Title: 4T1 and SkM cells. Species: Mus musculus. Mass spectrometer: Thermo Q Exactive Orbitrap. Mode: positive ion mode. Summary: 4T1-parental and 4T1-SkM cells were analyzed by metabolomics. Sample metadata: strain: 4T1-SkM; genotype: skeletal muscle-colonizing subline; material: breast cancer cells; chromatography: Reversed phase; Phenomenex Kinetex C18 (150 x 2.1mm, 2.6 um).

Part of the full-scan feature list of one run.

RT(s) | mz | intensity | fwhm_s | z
245 | 354.284 | 8.4e4 | 2 | -
245 | 200.984 | 7.0e4 | 3 | -
245 | 132.065 | 6.5e4 | 3 | -
245 | 95.973 | 5.7e4 | 5 | -
246 | 246.861 | 8.8e4 | 13 | -
246 | 124.977 | 8.6e4 | 6 | -
246 | 77.001 | 7.2e4 | 20 | -
246 | 171.477 | 6.1e4 | 4 | -
246 | 143.040 | 4.2e5 | 28 | -
246 | 114.967 | 4.1e5 | 36 | -
246 | 105.954 | 6.3e4 | 4 | -
246 | 172.153 | 6.1e4 | 4 | -
246 | 297.917 | 1.1e5 | 3 | -
246 | 160.097 | 8.1e4 | 4 | -
246 | 78.500 | 7.7e4 | 3 | -
247 | 399.493 | 7.0e4 | 3 | -
247 | 608.088 | 6.2e4 | 4 | -
247 | 131.035 | 3.3e5 | 5 | -
247 | 138.991 | 2.6e5 | 5 | -
247 | 167.486 | 9.2e4 | 5 | -
247 | 110.115 | 8.8e4 | 3 | -
247 | 306.892 | 8.1e4 | 2 | -
247 | 148.473 | 5.7e4 | 3 | -
247 | 108.961 | 5.4e4 | 4 | -
247 | 190.993 | 3.4e5 | 18 | -
247 | 156.976 | 2.4e5 | 9 | -
247 | 155.974 | 2.2e5 | 31 | -
247 | 184.485 | 2.2e5 | 3 | -
247 | 125.964 | 1.8e5 | 11 | -
247 | 296.859 | 1.5e5 | 7 | -
247 | 100.932 | 1.4e5 | 5 | -
247 | 112.955 | 1.3e5 | 9 | -
247 | 170.981 | 1.2e5 | 5 | -
247 | 125.972 | 1.1e5 | 7 | -
247 | 160.965 | 1.0e5 | 4 | -
247 | 122.964 | 9.6e4 | 11 | -
247 | 102.128 | 7.1e4 | 8 | -
247 | 151.996 | 6.7e4 | 4 | -
247 | 166.476 | 6.5e4 | 2 | -
248 | 173.988 | 2.4e5 | 11 | -
248 | 98.016 | 1.7e5 | 17 | -
248 | 206.938 | 1.1e5 | 10 | -
248 | 91.007 | 8.6e4 | 8 | -
248 | 96.515 | 7.9e4 | 6 | -
248 | 82.022 | 1.7e5 | 9 | -
248 | 163.984 | 8.1e4 | 13 | -
248 | 89.002 | 1.3e5 | 2 | -
248 | 146.973 | 9.7e4 | 6 | -
248 | 260.924 | 9.6e4 | 10 | -
248 | 126.989 | 8.7e4 | 4 | -
248 | 168.010 | 7.4e4 | 3 | -
248 | 172.991 | 7.4e4 | 4 | -
248 | 191.962 | 5.7e4 | 2 | -
249 | 127.967 | 3.8e5 | 15 | -
249 | 118.047 | 1.4e5 | 11 | -
249 | 109.989 | 1.1e5 | 4 | -
249 | 83.517 | 8.8e4 | 7 | -
249 | 102.508 | 5.6e4 | 4 | -
249 | 183.985 | 4.0e5 | 4 | -
249 | 172.996 | 1.9e5 | 11 | -
249 | 145.929 | 9.2e4 | 13 | -
249 | 175.957 | 8.8e4 | 3 | -
249 | 98.995 | 8.5e4 | 9 | -
249 | 142.983 | 7.6e4 | 3 | -
249 | 405.823 | 6.7e4 | 3 | -
249 | 181.048 | 4.2e4 | 2 | -
249 | 169.997 | 3.7e5 | 15 | -
249 | 162.998 | 3.1e5 | 16 | -
249 | 217.998 | 2.8e5 | 11 | -
249 | 225.987 | 2.4e5 | 11 | -
249 | 288.919 | 2.2e5 | 7 | -
249 | 236.938 | 2.0e5 | 26 | -
249 | 277.965 | 1.7e5 | 10 | -
249 | 138.988 | 1.6e5 | 5 | -
249 | 449.813 | 1.0e5 | 8 | -
249 | 305.892 | 7.6e4 | 3 | -
249 | 219.938 | 7.5e4 | 2 | -
250 | 302.896 | 1.6e5 | 15 | -
250 | 217.954 | 1.1e5 | 9 | -
250 | 72.937 | 4.1e5 | 3 | -
250 | 214.003 | 4.2e5 | 14 | -
250 | 303.883 | 3.0e5 | 11 | -
250 | 126.955 | 2.8e5 | 15 | -
250 | 159.965 | 2.6e5 | 14 | -
250 | 170.469 | 2.1e5 | 4 | -
250 | 404.816 | 1.9e5 | 10 | -
250 | 167.982 | 1.7e5 | 10 | -
250 | 117.934 | 1.6e5 | 15 | -
250 | 274.901 | 1.4e5 | 4 | -
250 | 173.001 | 1.4e5 | 6 | -
250 | 176.953 | 1.0e5 | 12 | -
250 | 190.003 | 8.6e4 | 11 | -
250 | 176.499 | 8.3e4 | 6 | -
250 | 199.029 | 8.2e4 | 8 | -
250 | 371.933 | 8.1e4 | 4 | -
250 | 245.993 | 7.6e4 | 8 | -
250 | 288.890 | 7.4e4 | 2 | -
250 | 199.180 | 6.7e4 | 6 | -
250 | 223.015 | 6.3e4 | 4 | -
250 | 144.138 | 4.8e4 | 2 | -
